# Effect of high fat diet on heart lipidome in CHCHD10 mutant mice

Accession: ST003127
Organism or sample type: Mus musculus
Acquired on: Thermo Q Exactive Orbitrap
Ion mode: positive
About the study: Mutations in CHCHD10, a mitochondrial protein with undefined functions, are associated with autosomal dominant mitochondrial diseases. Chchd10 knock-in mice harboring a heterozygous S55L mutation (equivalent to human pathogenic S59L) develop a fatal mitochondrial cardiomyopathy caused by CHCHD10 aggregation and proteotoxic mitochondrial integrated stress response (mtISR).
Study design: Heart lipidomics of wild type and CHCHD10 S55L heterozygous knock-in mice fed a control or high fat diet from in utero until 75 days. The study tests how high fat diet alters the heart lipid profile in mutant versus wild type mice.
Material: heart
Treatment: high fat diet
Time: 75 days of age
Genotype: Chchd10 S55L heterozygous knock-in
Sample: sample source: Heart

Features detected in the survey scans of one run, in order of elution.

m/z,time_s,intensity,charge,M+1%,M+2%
931.6507,509,9.2e5,1,54,21
448.2962,509,4.0e5,1,25,-
975.6145,509,3.9e5,1,47,-
836.6002,509,3.0e5,1,52,-
510.2931,510,2.0e6,1,26,4
953.6328,510,6.8e5,1,48,15
504.2848,510,5.1e5,1,22,20
526.2669,510,2.9e5,1,24,-
595.2708,512,3.0e5,1,24,-
492.3448,513,3.8e5,1,31,-
496.3402,519,7.1e5,1,27,5
326.3782,521,2.1e6,1,25,3
846.5633,523,2.7e5,-,-,-
468.3457,524,8.4e5,1,26,6
431.3844,524,4.3e5,1,28,-
490.3276,524,3.9e5,1,27,-
455.1697,524,2.5e5,1,21,-
312.3625,525,1.9e6,1,24,2
628.1952,525,6.8e5,1,59,41
822.5647,525,6.0e5,1,54,18
790.5598,525,4.7e5,1,50,17
387.1821,525,2.6e5,1,23,-
546.3535,526,2.3e6,1,28,5
408.3085,526,2.1e6,1,25,3
424.2824,526,9.5e5,1,24,6
394.2167,526,7.1e5,1,26,-
337.1673,526,6.2e5,1,23,44
508.4366,526,5.8e5,1,35,14
362.3030,526,3.6e5,1,27,-
266.1727,526,3.2e5,1,15,-
430.3643,526,3.1e5,1,24,-
818.5907,526,2.8e5,1,40,14
562.3273,526,2.7e5,1,30,-
786.6017,528,8.6e5,1,50,-
523.3610,528,7.5e5,-,-,-
810.6009,528,5.3e5,1,53,25
788.6156,528,4.7e5,1,42,-
405.1548,528,3.1e5,1,25,40
539.3499,530,1.1e6,1,32,-
517.3678,530,7.4e5,1,34,6
387.3041,530,5.4e5,1,23,-
552.4029,530,4.3e5,1,35,-
968.2288,530,4.3e5,1,37,14
728.4866,530,3.1e5,1,45,-
298.3470,530,2.8e5,1,23,-
500.4316,533,2.6e5,1,38,-
413.3202,536,7.4e5,1,27,3
565.3655,538,1.5e6,1,32,4
543.3836,538,1.2e6,1,35,6
581.3395,538,2.6e5,1,34,12
552.4029,550,3.9e6,1,32,6
574.3846,550,3.8e5,1,32,6
578.4185,550,3.5e5,1,32,7
947.5024,553,1.8e6,1,50,17
337.2737,553,9.3e5,1,24,3
969.4844,553,7.1e5,1,52,19
907.5102,553,3.5e5,1,51,15
963.4711,553,2.7e5,1,49,19
991.4668,553,2.7e5,1,53,18
925.5206,554,3.2e6,1,51,15
942.5474,554,5.5e5,1,54,17
591.3809,556,3.1e5,1,36,-
786.6014,558,4.9e5,1,44,-
569.3990,558,3.1e5,1,34,-
511.2835,559,2.8e5,1,30,-
552.3102,559,2.6e5,1,31,-
925.5205,571,4.4e6,1,50,14
328.3209,571,2.8e6,1,22,3
947.5021,571,2.7e6,1,52,16
969.4841,571,1.1e6,1,49,17
337.2736,571,9.1e5,1,22,3
942.5471,571,8.6e5,1,48,17
907.5102,571,8.4e5,1,53,14
569.4355,571,6.4e5,1,43,8
991.4665,571,3.8e5,1,50,18
604.4726,571,3.1e5,1,45,13
985.4532,571,3.1e5,1,51,24
632.5048,571,3.0e5,1,43,10
368.4253,572,7.7e5,1,26,5
963.4713,572,4.1e5,1,54,21
342.3732,576,8.7e5,1,25,-
510.3560,576,3.7e5,1,29,6
951.5372,582,2.7e5,1,53,17
925.5204,590,5.3e6,1,51,16
947.5019,590,3.4e6,1,50,15
907.5099,590,1.6e6,1,48,15
969.4839,590,1.4e6,1,47,14
942.5469,590,8.6e5,1,51,18
991.4661,590,5.0e5,1,49,15
963.4710,590,4.8e5,1,55,25
985.4527,590,3.7e5,1,55,18
889.4994,590,2.6e5,1,46,21
565.3653,607,2.7e5,1,35,-
822.5643,609,8.9e5,-,-,-
591.3808,609,5.2e5,1,33,-
310.3105,610,1.3e6,1,22,2
569.3991,610,4.4e5,1,37,6
538.4238,614,5.4e5,1,34,6
820.5489,614,3.5e5,1,51,-
996.2601,614,3.4e5,1,36,14
838.5601,615,2.9e5,1,53,-
510.4522,617,6.8e5,1,35,7
702.2139,621,4.8e5,1,61,45
823.5678,621,4.4e5,-,-,-
484.4363,622,1.4e6,1,32,6
774.5647,622,1.3e6,1,45,14
381.2976,622,2.9e5,1,18,-
800.5800,624,6.5e5,1,51,-
796.5469,624,5.8e5,1,40,-
380.2094,624,3.5e5,1,21,36
818.5903,626,5.6e5,1,49,16
494.3607,628,1.4e6,1,32,6
516.3428,628,4.6e5,1,30,-
927.5361,631,8.7e5,1,48,15
949.5180,631,5.5e5,1,50,-
336.3261,632,1.1e6,1,25,3
798.5643,635,4.7e5,1,50,-
413.2661,641,4.2e5,1,24,-
340.3938,642,4.9e6,1,26,4
391.2842,642,9.3e5,1,28,-
774.5645,643,3.8e5,1,46,-
286.2562,650,3.8e5,1,21,-
326.3781,651,5.1e5,1,24,-
382.4407,651,2.7e5,1,28,-
567.3805,652,8.8e5,1,31,4
545.3986,652,6.1e5,1,34,5
415.3352,652,3.2e5,1,29,-
593.3960,654,1.4e6,1,37,6
571.4142,654,1.1e6,1,36,7
441.3509,654,5.1e5,1,30,-
609.3699,654,2.7e5,1,36,15
393.2977,659,5.2e5,1,24,3
408.2796,659,3.0e5,1,19,70
580.4343,675,5.5e5,1,37,7
619.4119,676,2.8e5,1,37,9
473.3183,677,1.7e6,1,32,6
518.3763,677,3.3e5,1,33,8
574.4388,678,5.2e5,1,42,8
560.4232,678,2.6e5,1,37,11
836.5438,688,5.8e5,1,48,22
841.4992,688,3.2e5,1,52,17
925.5202,690,2.5e6,1,51,16
947.5020,690,1.2e6,1,53,-
942.5469,690,5.5e5,1,51,20
969.4841,690,5.0e5,1,53,-
599.5036,690,4.3e5,1,42,9
370.4045,716,1.6e6,1,26,3
812.5443,716,3.2e5,1,49,17
856.5123,718,1.0e6,1,53,15
878.4942,718,3.2e5,1,50,18
850.5951,727,3.2e5,1,55,-
776.2322,730,3.2e5,1,78,60
852.5537,730,2.6e5,1,51,18
802.5374,732,2.9e5,1,48,15
300.2718,733,8.7e5,1,19,5
702.5070,733,2.7e5,1,48,12
788.5432,738,1.2e6,1,48,14
337.2734,738,1.1e6,1,23,3
793.4984,738,1.0e6,1,47,13
771.5163,738,5.7e5,1,48,14
815.4802,738,5.0e5,1,41,-
802.5945,746,1.1e6,1,43,15
326.2872,746,6.9e5,1,20,4
360.3230,747,8.9e5,1,22,-
321.3147,748,2.6e6,1,24,3
303.3041,748,5.4e5,1,23,-
312.3256,752,2.6e5,1,22,-
832.5111,753,2.0e6,1,54,16
854.4929,753,5.6e5,1,64,-
876.4748,753,2.6e5,1,51,18
512.4670,757,4.3e5,1,35,7
850.5350,759,7.3e5,1,55,19
612.1625,759,3.5e5,-,-,-
842.5894,759,2.8e5,1,57,22
752.5214,759,2.6e5,1,34,-
828.5529,760,5.2e6,1,56,17
818.5902,760,3.1e5,1,60,18
419.3151,762,4.8e5,-,-,-
826.5948,763,1.8e6,1,52,14
800.5790,763,6.6e5,1,48,-
808.5838,763,2.8e5,1,61,-
499.3315,763,2.8e5,1,32,-
900.5590,764,8.5e5,1,50,16
905.5142,764,6.7e5,1,47,14
848.5774,764,5.0e5,1,51,-
822.5638,764,3.9e5,1,46,-
883.5323,764,3.3e5,1,49,16
927.4965,764,2.6e5,1,68,-
858.5269,764,2.5e5,-,-,-
623.5033,765,5.7e5,1,43,13
798.5641,765,3.8e5,1,51,-
778.5376,767,5.6e5,1,43,14
824.5784,767,5.5e5,1,49,-
850.5937,767,3.6e5,1,48,-
802.5952,769,8.8e5,1,51,15
552.1966,769,2.8e5,1,50,33
808.5116,778,3.8e5,-,-,-
612.1627,779,3.3e5,1,49,37
728.5220,780,5.8e5,1,47,14
900.5509,784,7.7e5,1,57,19
